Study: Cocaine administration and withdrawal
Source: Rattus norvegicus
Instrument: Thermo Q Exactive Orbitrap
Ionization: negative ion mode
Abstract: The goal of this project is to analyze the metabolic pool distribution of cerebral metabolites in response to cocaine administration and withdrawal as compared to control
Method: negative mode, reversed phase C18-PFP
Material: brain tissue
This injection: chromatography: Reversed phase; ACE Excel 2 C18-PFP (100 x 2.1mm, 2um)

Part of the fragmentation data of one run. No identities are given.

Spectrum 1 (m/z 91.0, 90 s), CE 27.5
[90.9(999) 71.0(98) 58.9(58) 89.0(43)]

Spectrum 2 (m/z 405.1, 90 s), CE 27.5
[225.1(999) 361.5(722) 360.2(410) 387.1(316) 183.1(241) 386.1(216) 257.2(215) 315.2(182) 275.1(169) 293.2(169) 342.2(164) 307.1(164) 182.1(157) 165.1(154) 314.5(145) 362.2(119) 252.1(117) 332.4(113) 344.4(106) 388.3(92) 143.0(90) 295.9(89) 160.8(85) 278.0(85) 325.9(83) 253.2(77) 246.1(75) 221.0(71)]

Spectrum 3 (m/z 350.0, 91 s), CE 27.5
[284.1(999) 272.1(934) 240.1(600) 305.9(374) 127.9(154) 266.0(116) 197.1(109) 155.0(108) 145.0(106) 179.1(54) 316.1(44)]

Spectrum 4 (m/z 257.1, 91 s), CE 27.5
[166.9(999) 152.0(58) 168.0(52)]

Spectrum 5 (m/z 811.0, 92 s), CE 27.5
[405.0(999)]

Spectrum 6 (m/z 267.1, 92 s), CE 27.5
[135.0(999) 136.1(40)]

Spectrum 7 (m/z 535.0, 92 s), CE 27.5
[267.2(999)]

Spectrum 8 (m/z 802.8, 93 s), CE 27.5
[534.9(999) 267.1(509)]

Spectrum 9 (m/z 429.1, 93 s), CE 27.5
[135.0(999)]

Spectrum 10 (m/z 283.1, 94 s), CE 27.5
[150.9(999) 152.0(45)]

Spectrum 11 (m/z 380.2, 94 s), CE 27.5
[308.2(999) 362.2(204) 309.3(126) 263.0(53)]

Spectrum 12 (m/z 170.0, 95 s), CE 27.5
[127.9(999) 126.1(542) 66.9(147) 142.0(136) 125.4(110)]

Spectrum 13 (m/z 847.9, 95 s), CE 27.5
[565.0(999) 282.1(424)]

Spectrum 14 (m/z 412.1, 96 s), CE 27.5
[283.0(999) 135.0(315) 128.0(85)]

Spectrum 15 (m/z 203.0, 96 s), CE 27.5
[172.9(999) 122.9(546) 174.0(84) 203.0(76)]

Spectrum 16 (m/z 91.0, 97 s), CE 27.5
[91.0(999) 70.9(91) 59.0(65) 88.9(43)]

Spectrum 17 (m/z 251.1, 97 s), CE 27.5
[134.9(999) 136.0(53)]

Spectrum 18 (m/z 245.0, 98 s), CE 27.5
[162.0(999) 227.1(57) 130.1(44)]

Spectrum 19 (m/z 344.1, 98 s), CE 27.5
[300.0(999) 190.1(316) 282.0(179) 326.2(80) 233.9(75) 302.2(62) 284.9(48)]

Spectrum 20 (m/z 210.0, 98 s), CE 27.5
[192.0(999)]

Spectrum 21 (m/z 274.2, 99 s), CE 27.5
[230.0(999) 173.1(114)]

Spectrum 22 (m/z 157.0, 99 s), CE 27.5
[115.1(999) 157.0(515)]

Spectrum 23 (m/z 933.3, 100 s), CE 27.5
[915.3(999) 916.3(421) 743.3(65) 897.3(47)]

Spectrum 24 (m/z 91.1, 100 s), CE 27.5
[90.9(999) 71.0(106) 59.0(66) 89.0(49)]

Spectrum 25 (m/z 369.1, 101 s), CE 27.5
[352.3(999) 199.0(897) 243.0(858) 202.1(851) 261.0(640) 351.7(317) 279.0(284) 271.1(261) 249.1(248) 181.1(247) 296.1(163) 211.1(161) 169.1(138) 289.1(74) 309.2(73) 231.0(56) 307.1(53) 241.1(45) 217.1(43) 158.1(40)]

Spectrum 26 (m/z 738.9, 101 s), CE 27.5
[369.2(999) 352.0(59)]

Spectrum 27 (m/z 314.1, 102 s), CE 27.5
[270.1(999)]

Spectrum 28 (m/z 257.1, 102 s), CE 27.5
[125.0(999) 238.1(574) 240.1(517) 167.0(227) 214.0(199) 196.0(187) 194.1(171) 124.0(98) 137.0(96) 239.1(92) 99.8(76) 212.1(58) 201.1(51) 139.1(42)]

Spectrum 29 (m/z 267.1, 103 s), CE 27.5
[151.0(999) 152.0(83) 177.1(51)]

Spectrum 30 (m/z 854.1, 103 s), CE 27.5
[725.1(999) 501.2(494) 372.1(206) 581.2(166) 836.2(137) 272.1(88) 726.1(53)]

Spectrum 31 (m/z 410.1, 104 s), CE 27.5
[290.1(999) 393.1(858) 392.1(238) 229.0(76) 273.2(54) 349.1(53)]

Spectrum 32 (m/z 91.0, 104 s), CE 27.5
[90.9(999) 71.0(91) 58.9(49) 89.0(39)]

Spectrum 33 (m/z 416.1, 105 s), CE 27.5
[124.9(999) 373.1(336) 230.0(312) 374.1(304) 290.1(294) 176.1(78) 126.1(68) 399.1(68) 158.0(48) 218.1(47)]

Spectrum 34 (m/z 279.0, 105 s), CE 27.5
[160.0(999) 261.1(69) 144.0(43)]

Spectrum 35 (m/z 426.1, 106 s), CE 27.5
[135.0(999) 290.1(498) 230.0(187) 158.0(172) 384.2(133) 218.0(81) 136.0(80) 291.1(62) 176.1(48)]

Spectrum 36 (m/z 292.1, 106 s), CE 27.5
[202.0(999) 244.1(431) 130.1(130) 274.0(85) 232.0(84) 161.0(61) 172.1(48) 101.0(48)]

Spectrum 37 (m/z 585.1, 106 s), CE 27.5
[292.0(999) 202.1(165) 244.1(57)]

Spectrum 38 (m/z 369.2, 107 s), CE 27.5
[352.0(999) 199.0(397) 202.0(313) 243.0(298) 261.1(238) 249.0(122) 271.1(104) 181.0(98) 279.1(96) 169.0(85) 296.0(70) 211.2(63)]

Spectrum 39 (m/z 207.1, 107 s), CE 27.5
[189.9(999) 108.9(53)]

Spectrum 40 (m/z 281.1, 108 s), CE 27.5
[134.9(999) 191.0(80) 249.1(72) 136.0(57) 263.1(53)]

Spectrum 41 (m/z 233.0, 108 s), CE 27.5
[153.0(999) 154.0(65)]

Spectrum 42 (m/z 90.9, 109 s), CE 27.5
[91.0(999) 70.9(82) 59.0(59) 89.0(46)]

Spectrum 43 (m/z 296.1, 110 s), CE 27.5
[150.0(999) 206.0(109) 132.9(87) 151.0(65) 164.0(58) 264.1(56) 190.9(44) 278.0(43)]

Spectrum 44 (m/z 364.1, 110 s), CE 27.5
[277.1(999) 278.2(77)]

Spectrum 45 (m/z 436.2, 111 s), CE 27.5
[346.1(999) 418.1(170) 274.1(150) 376.2(145) 347.1(137) 316.2(49) 392.1(48) 400.1(47)]

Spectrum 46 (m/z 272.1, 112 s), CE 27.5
[192.0(999) 193.0(86)]

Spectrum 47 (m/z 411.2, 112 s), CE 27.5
[127.9(999) 134.0(767) 281.9(199)]

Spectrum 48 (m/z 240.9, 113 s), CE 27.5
[124.9(999) 222.0(64) 224.2(41)]

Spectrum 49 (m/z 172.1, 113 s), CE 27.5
[154.2(999) 172.1(226)]

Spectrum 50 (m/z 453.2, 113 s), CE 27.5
[231.0(999) 221.1(61) 337.1(52) 232.0(46)]

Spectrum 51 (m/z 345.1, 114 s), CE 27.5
[172.1(999) 171.2(131)]
